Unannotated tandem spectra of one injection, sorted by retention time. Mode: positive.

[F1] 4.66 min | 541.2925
541.2977 100
539.2687 31
489.3660 31
289.2194 30
184.0688 28
81.0876 27
389.1972 26
153.0743 25
357.1849 25
380.1941 24

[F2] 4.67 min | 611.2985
611.3002 100
609.3462 33
609.2998 31
326.6829 26
259.0477 22
255.1341 21
418.6989 21
211.0014 20
225.0464 20
257.0706 20

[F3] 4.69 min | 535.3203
535.3204 100
533.3010 91
337.1060 33
517.3226 32
520.2902 32
419.2378 32
137.1349 30
195.0516 30
393.2268 30
309.1688 28

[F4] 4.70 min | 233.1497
233.1513 100
200.1830 28
200.0478 27
200.0844 24
217.1610 22
179.0830 19
151.8988 19
113.0963 18
175.1500 18
214.0789 17

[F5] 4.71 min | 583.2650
580.3534 100
581.3510 87
395.1639 83
424.1964 72
423.1985 65
438.1704 56
535.3180 53
179.0670 52
202.9992 52
537.2904 49

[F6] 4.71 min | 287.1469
113.0596 100
269.1349 17
205.1013 14
141.0524 13
154.0985 12
269.1806 12
268.1328 11
273.1552 11
96.1094 11
114.0639 11

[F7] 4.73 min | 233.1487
233.1508 100
230.1027 21
186.0874 19
216.1177 18
205.0931 15
215.1030 15
105.0304 14
165.0887 11
216.0504 11
201.0604 11

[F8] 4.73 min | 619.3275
227.1284 100
617.3633 84
187.1075 66
601.3184 59
415.2269 53
413.2118 51
617.3239 49
171.1018 45
228.1253 44
397.2178 43

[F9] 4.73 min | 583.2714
583.2740 100
437.2111 25
167.0725 24
581.3175 21
337.0944 14
221.1174 14
147.0805 13
233.0757 13
429.2128 13
95.0872 11

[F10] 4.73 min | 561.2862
397.2244 100
415.2364 82
559.3217 74
227.1277 68
419.2497 47
261.1098 42
171.0928 38
356.1736 38
216.1089 36
322.1923 36

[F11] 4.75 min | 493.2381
493.2411 100
491.2509 22
249.1061 13
277.1824 8
473.2456 8
188.1879 7
276.0165 7
277.1592 7
264.0918 6
356.1736 6

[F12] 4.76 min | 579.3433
579.3466 100
577.3366 34
576.3191 28
241.1497 22
419.2458 20
461.2564 19
493.7201 19
292.1261 18
307.1270 18
577.6779 18

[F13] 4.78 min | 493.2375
493.2396 100
491.2892 51
491.2649 37
491.2190 36
273.1488 35
292.1284 34
83.0487 33
186.0548 31
161.0554 30
168.1115 30

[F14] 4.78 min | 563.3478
563.3498 100
227.1308 40
561.3291 33
273.1619 21
249.1095 20
336.1526 20
401.2509 20
529.2943 20
543.3221 20
561.2931 20

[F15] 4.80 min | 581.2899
581.2971 100
579.3544 71
395.2022 37
209.0746 28
371.2044 24
407.2117 21
212.9761 20
398.2503 20
419.2332 20
561.3307 20

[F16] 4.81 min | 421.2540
421.2555 100
419.2334 59
419.2741 24
323.1795 16
249.1503 14
97.0645 14
233.1790 14
235.0591 14
265.0990 14
376.2223 14

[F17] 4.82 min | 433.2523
433.2517 100
431.2398 26
227.1282 16
125.0844 16
361.7118 16
143.1056 15
249.1092 15
424.1689 13
169.0551 13
183.1001 13

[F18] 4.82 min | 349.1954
349.1994 100
333.2059 30
330.1692 28
288.2278 27
265.0729 26
201.0150 25
235.1322 25
209.1569 24
127.0790 23
251.1263 23

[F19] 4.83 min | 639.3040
637.3848 100
227.1264 71
393.2188 71
453.2061 59
137.0998 50
636.3422 49
393.2684 40
347.6778 37
121.1009 35
521.3035 35

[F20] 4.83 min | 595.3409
595.3406 100
593.3304 57
345.9458 28
306.1327 28
473.2709 26
269.1424 24
181.0873 24
347.1822 24
426.1564 24
337.1059 23

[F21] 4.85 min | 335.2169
335.2185 100
124.0886 8
317.2046 8
333.2051 8
263.1440 8
315.1566 8
131.0791 8
248.0825 7
295.1574 7
242.1307 7

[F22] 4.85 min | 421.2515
401.2243 100
281.1048 97
227.1263 94
217.0935 92
387.2376 92
95.0871 86
135.0810 86
401.1645 83
419.2604 83
276.1949 81

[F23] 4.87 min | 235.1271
147.0442 100
213.1214 87
217.1963 87
139.0774 74
173.0977 74
233.1121 68
217.1611 58
99.0820 53
219.1377 47
175.1079 26

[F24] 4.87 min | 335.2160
335.2207 100
319.1182 19
94.0665 18
133.0899 18
215.2373 18
228.0752 18
268.1361 18
190.0912 17
255.0437 17
316.1440 17

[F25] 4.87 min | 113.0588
113.0602 100
113.0794 20
113.3485 6

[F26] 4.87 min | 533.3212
335.1857 100
531.2936 94
184.0715 86
515.3221 54
516.3278 53
397.1003 43
217.0848 41
246.1073 40
305.1720 40
392.2166 40

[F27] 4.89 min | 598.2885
598.2925 100
409.1884 25
437.2218 23
596.3502 22
595.3242 22
247.1336 20
227.1328 20
595.7663 18
183.0623 16
201.1593 16

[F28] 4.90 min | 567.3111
567.3143 100
565.3354 47
123.0426 46
565.3699 46
565.3182 39
235.1813 38
183.0994 36
565.2991 36
339.1460 34
85.0276 33

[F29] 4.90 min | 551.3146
549.3015 100
549.3732 81
551.3149 57
147.0781 43
235.1294 41
537.3154 38
549.3441 32
105.0651 31
297.2162 31
176.1002 29

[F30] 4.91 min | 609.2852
609.2878 100
607.3347 12
607.3779 8
211.0913 7
421.1811 7
445.2416 7
606.3552 7
209.0806 6
227.1212 6
607.2623 6

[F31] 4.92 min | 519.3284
519.3300 100
517.3191 41
517.2739 34
359.2391 32
125.1000 22
501.2087 22
261.1066 21
168.0650 20
277.1359 20
267.1571 20

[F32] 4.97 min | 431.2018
297.1329 100
431.1975 93
133.0638 70
429.2777 59
293.1585 54
309.1687 49
315.1360 47
155.1016 46
167.1061 46
181.1252 46

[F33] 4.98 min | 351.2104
351.2132 100
176.0686 34
349.1748 34
291.1772 29
170.0979 27
275.0944 24
231.1341 24
197.0568 23
217.1027 22
167.1099 22

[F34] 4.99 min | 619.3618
617.3651 100
619.3691 92
601.3765 74
583.3474 73
245.1355 65
603.3810 58
355.1938 56
325.1342 50
431.2498 50
555.3197 49

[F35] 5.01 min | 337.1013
189.1128 100
111.0873 97
246.0767 95
169.0815 90
255.1465 87
223.0945 85
239.1041 85
322.2144 85
335.2177 85
149.0314 82

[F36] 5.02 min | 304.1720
113.0605 100
210.1293 18
273.1592 17
285.8838 17
75.0466 16
177.0877 16
235.0902 16
150.0640 14
199.1391 14
216.9622 14

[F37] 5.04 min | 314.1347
245.0698 100
231.0532 89
314.1392 82
263.0807 67
125.0964 57
249.0638 57
227.0583 39
207.0340 36
209.0436 36
189.1113 35

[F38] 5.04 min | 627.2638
627.2659 100
227.1278 27
439.1606 27
457.1728 23
227.0567 22
625.3640 22
263.0839 19
453.1867 19
245.0676 18
458.1841 17

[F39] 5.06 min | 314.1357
314.1375 100
249.0623 73
125.0954 53
245.0707 50
263.0872 48
227.0586 38
209.0471 29
231.0523 29
181.1218 25
149.0504 23

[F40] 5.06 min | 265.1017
265.1031 100
226.1317 14
182.1121 14
191.1080 14
159.9902 13
134.0573 12
108.0869 12
207.1740 12
223.1112 11
211.1485 11

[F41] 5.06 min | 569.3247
569.3220 100
567.3102 38
409.2125 34
567.3722 21
319.1814 20
227.1228 19
553.3016 19
289.1748 17
390.2186 16
429.2321 16

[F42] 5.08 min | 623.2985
623.3018 100
209.0800 15
435.1974 15
437.2134 14
621.3672 8
338.1056 7
210.0824 6
99.0759 6
498.6031 6
438.2080 6

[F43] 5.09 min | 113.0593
113.0575 100
101.5231 23

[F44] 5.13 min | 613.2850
613.2928 100
425.1901 31
611.3223 17
227.1260 17
263.0786 17
453.1715 15
427.1903 13
611.3384 13
403.2626 12
215.0587 10

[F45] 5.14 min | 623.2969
623.3031 100
621.3275 47
621.3892 41
620.4113 34
267.1269 26
432.2805 26
620.6074 26
311.2421 26
87.0096 24
178.1254 24

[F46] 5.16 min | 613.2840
330.8186 100
613.2864 81
611.3438 78
611.3197 59
611.3096 51
227.1326 50
425.1861 39
471.1956 38
263.0772 34
270.1332 33

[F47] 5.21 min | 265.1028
265.1041 100
125.1002 34
254.0910 33
185.1107 32
223.0555 32
161.0706 30
249.1337 26
150.0979 24
167.0391 23
107.0421 22

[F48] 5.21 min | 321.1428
263.0806 100
227.0602 62
245.0685 55
125.0987 37
209.0485 27
171.1039 24
264.0801 24
97.1032 22
313.1451 21
189.1062 18

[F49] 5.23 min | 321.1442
263.0786 100
321.1439 85
227.0624 70
245.0678 50
209.0435 44
125.0954 42
189.1095 35
301.0955 27
227.1243 22
264.0831 20

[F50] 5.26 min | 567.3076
567.3088 100
565.3730 48
564.3481 40
565.3308 35
227.1285 30
379.2137 28
448.2068 27
370.2313 26
377.1597 22
149.0577 21

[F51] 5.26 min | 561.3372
561.3373 100
559.3203 41
543.3431 38
225.0932 36
227.0974 35
541.3608 35
544.3695 34
447.2671 34
143.0746 33
288.1400 33

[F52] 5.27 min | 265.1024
265.1045 100
242.1124 14
231.0311 10
185.1216 9
205.1331 9
257.0677 9
173.0926 7
205.1131 6
235.1142 6
83.0850 5

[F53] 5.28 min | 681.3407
681.3452 100
679.3995 38
437.2069 21
679.4657 20
365.2032 20
679.3402 19
401.1810 17
177.0881 17
125.0957 16
227.0618 16

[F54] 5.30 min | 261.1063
261.1099 100
226.1144 34
127.0747 28
197.1435 25
189.1288 24
97.9928 22
143.1010 20
125.0890 18
245.0557 18
198.1204 18

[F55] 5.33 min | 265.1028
265.1055 100
119.0630 20
151.1100 20
165.0378 16
175.1109 15
196.9760 15
123.1281 14
255.1274 13
109.1001 12
173.0925 12

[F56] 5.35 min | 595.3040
595.3129 100
593.3335 26
337.1043 20
266.0763 17
593.2422 16
471.4799 15
227.1249 14
408.2025 14
469.2324 14
592.3604 14

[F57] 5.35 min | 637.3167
637.3165 100
335.2184 55
635.3792 53
634.3279 52
635.3062 41
251.1696 39
419.2419 38
627.8659 36
299.1594 32
337.1084 32

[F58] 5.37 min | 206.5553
105.0334 100
197.0140 61
195.0489 46
161.1159 29
97.0546 28
198.0220 27
106.0377 27
150.0977 24
105.0568 22
182.9896 21

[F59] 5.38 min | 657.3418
339.1101 100
338.1060 91
340.1126 54
227.1245 34
337.1050 32
415.2315 24
334.0957 22
639.3326 21
469.2390 21
397.2250 20

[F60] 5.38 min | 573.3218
261.1116 100
337.1095 97
555.3167 75
227.1262 63
385.2167 53
245.1415 46
367.2083 46
571.2809 39
401.2135 38
241.1510 37

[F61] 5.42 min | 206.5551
105.0338 100
195.0511 47
178.9991 26
197.0092 22
204.0536 21
106.0353 16
198.0137 16
117.0073 14
164.9785 10
182.0051 10

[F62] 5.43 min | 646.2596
337.1044 100
149.0595 70
315.1233 41
332.1470 10
150.0627 8
316.1255 8
333.1492 3
335.2198 3
338.1137 3
413.1876 1

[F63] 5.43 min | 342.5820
149.0589 100
105.0337 81
283.0257 51
285.0238 23
239.0000 20
163.0730 17
265.0075 17
210.9899 14
287.0312 12
95.0502 12

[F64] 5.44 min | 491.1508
334.0963 100
149.0592 22
105.0341 14
335.0998 9
475.1056 9
371.0751 7
160.9902 6
336.0924 6
150.0634 5
197.0101 5

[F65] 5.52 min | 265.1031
265.1037 100
155.1044 27
133.1029 26
249.1403 25
248.1337 25
252.1242 24
98.9852 22
124.1201 20
247.0839 20
110.1072 18

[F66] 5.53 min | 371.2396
371.2446 100
125.0967 21
189.1097 15
263.0799 14
97.1021 14
227.1270 10
247.1366 10
125.1314 10
147.1241 10
277.1394 9

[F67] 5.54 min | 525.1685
525.1725 100
107.0861 7
333.1002 7
523.2891 7
523.3186 6
123.0815 6
217.1291 5
331.6624 5
360.2671 5
321.1960 4

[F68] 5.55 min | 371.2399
371.2376 100
234.1865 22
221.0935 21
360.2211 21
363.1829 20
135.1134 19
203.1297 19
369.3127 19
168.1061 18
356.1619 18

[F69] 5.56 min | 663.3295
663.3353 100
249.1101 14
227.0585 7
351.2160 6
661.3705 6
353.2364 6
347.2286 5
477.2332 5
477.2623 5
237.1060 5

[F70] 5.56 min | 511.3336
467.2622 100
163.0783 37
179.1096 30
508.2547 29
337.0986 28
399.2243 28
265.1605 27
191.1496 26
337.1681 26
231.1246 25

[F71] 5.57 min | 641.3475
227.1277 100
397.2242 98
623.3406 70
639.3355 68
453.2503 63
415.2279 45
624.3455 41
189.1132 35
209.1127 35
135.1203 34

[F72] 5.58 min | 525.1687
525.1733 100
360.2725 12
267.1946 8
230.9341 7
516.6583 7
195.0990 7
509.3332 7
143.1010 6
523.3258 6
466.7305 6

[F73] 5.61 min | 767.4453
767.4493 100
281.1376 29
437.2167 23
721.3708 23
763.4260 22
765.4136 22
171.1013 21
211.0877 20
293.1731 20
351.2150 20

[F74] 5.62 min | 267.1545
267.1549 100
184.1277 15
183.1104 14
197.0838 14
251.2003 14
143.0695 14
221.9198 13
236.1128 12
223.1378 11
149.0914 11

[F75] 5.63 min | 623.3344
623.3353 100
621.3730 24
227.1239 16
435.2348 15
439.2870 13
620.3628 13
480.2967 12
249.1086 12
437.2204 12
199.1409 10

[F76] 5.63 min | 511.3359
511.3375 100
211.9536 15
215.1519 15
369.6968 14
296.2374 14
435.1770 14
245.1140 13
255.1609 13
165.0868 13
261.2021 13

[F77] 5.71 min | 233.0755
233.0753 100
185.1246 31
163.0763 29
209.1345 23
119.0543 19
215.0246 19
227.9603 16

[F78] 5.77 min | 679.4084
677.3658 100
491.3166 96
184.0749 46
143.1037 33
175.1189 33
365.1299 32
466.2530 32
468.2388 32
335.1028 32
134.1042 30

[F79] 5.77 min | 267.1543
267.1581 100
141.1261 31
125.0648 30
175.1492 30
246.1268 29
121.1000 28
257.1514 28
109.0648 27
215.1065 24
206.9774 23

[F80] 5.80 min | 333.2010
331.1874 100
314.1783 58
203.1440 56
221.0581 55
215.1000 48
279.2316 47
295.2623 45
129.0895 44
161.1387 42
307.0220 42

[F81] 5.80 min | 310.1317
310.1336 100
291.1948 71
292.1997 58
165.0875 48
193.1215 43
237.0110 34
241.1495 34
179.1033 28
263.1989 28
294.2673 26

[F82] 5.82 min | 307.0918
307.0938 100
291.1934 27
165.0907 25
162.1438 16
283.1620 15
105.0262 14
291.2516 14
276.1617 13
121.1009 12
127.0701 12

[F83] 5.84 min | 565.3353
563.3493 100
421.3105 33
278.0544 31
523.2964 30
563.3082 29
228.1278 26
293.2073 26
325.2398 26
233.0995 25
379.2196 25

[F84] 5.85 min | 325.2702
325.2700 100
189.1010 98
165.1676 90
291.1150 80
307.2626 80
161.1334 78
289.2563 76
145.0992 68
228.1308 66
239.0939 66

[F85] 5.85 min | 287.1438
113.0605 100
233.1543 42
213.0077 39
283.1818 35
227.0462 34
109.1005 30
170.1156 30
224.1210 30
114.0639 29
183.1457 29

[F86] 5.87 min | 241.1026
241.1035 100
212.2062 68
149.1038 58
182.9410 56
165.1395 47
185.1265 44
113.0580 37
93.0704 35
177.0207 33
207.1397 25

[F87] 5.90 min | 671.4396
671.4417 100
195.0991 25
669.3941 22
653.4062 18
151.1131 17
181.0822 16
481.3116 16
321.2208 15
439.1844 15
668.4275 14

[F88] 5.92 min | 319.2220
319.2263 100
301.2172 23
207.0544 17
280.1612 16
303.2550 15
137.0721 14
179.0007 13
113.0583 12
174.0897 11
123.0550 11

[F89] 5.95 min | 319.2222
319.2221 100
301.2136 16
105.0363 13
236.1072 12
239.1863 11
263.0728 11
243.0486 10
258.2724 10
265.1019 10
272.8851 10

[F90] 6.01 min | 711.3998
711.4043 100
709.4049 51
227.1320 33
175.1342 31
395.2079 31
464.7406 30
445.3027 30
365.1689 29
185.0916 28
245.0743 27

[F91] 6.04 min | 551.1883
549.3405 100
149.0651 96
535.2964 75
283.1421 73
193.0892 65
249.1440 65
153.1286 64
385.1535 64
89.0572 62
210.1114 62

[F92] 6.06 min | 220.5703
105.0332 100
215.0233 55
197.0126 25
209.0653 19
160.9926 15
179.0007 8
198.9988 8
218.0719 7
219.0141 7
161.9739 7

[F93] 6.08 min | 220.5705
105.0341 100
215.0219 59
209.0646 57
163.0782 35
197.0112 30
160.9909 21
163.0992 14
209.1691 13
200.0597 13
210.0687 13

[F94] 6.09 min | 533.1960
362.1307 100
503.1408 27
163.0756 22
399.1127 18
105.0331 17
363.1287 13
504.1381 12
521.1500 10
164.0811 10
160.9929 7

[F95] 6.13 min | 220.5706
105.0357 100
215.0219 45
209.0658 40
197.0130 30
218.0701 24
179.0021 19
219.0181 18
160.9897 14
169.1174 13
188.1031 12

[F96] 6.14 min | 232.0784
105.0353 100
215.0209 62
209.0671 41
218.0638 40
216.0221 29
160.9903 29
163.0761 24
164.0744 23
197.0092 22
217.1025 15

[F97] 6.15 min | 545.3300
527.3300 100
401.2217 79
214.1142 75
227.1280 73
371.2400 69
357.2243 66
213.1125 65
383.2120 50
383.1477 48
125.1003 45

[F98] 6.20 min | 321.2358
303.1789 100
299.1458 95
227.0560 79
319.2337 77
142.9607 74
235.1725 72
298.1581 67
137.1328 65
150.0615 65
133.0936 60

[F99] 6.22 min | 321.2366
321.2386 100
117.0678 19
101.0263 18
245.0778 16
137.1304 16
281.1472 13
263.2286 13
239.2055 12
175.1503 10
267.0941 10

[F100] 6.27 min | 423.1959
423.1993 100
125.0622 18
388.3334 18
262.0823 16
405.1712 16
406.3024 16
175.1447 13
193.1289 13
289.1787 13
257.0962 13

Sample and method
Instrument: maXis
Study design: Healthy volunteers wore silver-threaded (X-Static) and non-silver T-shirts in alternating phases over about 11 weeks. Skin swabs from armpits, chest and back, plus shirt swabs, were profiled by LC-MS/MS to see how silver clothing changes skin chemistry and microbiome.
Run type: blank
Method: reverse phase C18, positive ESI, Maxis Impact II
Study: Lululemon clothes study
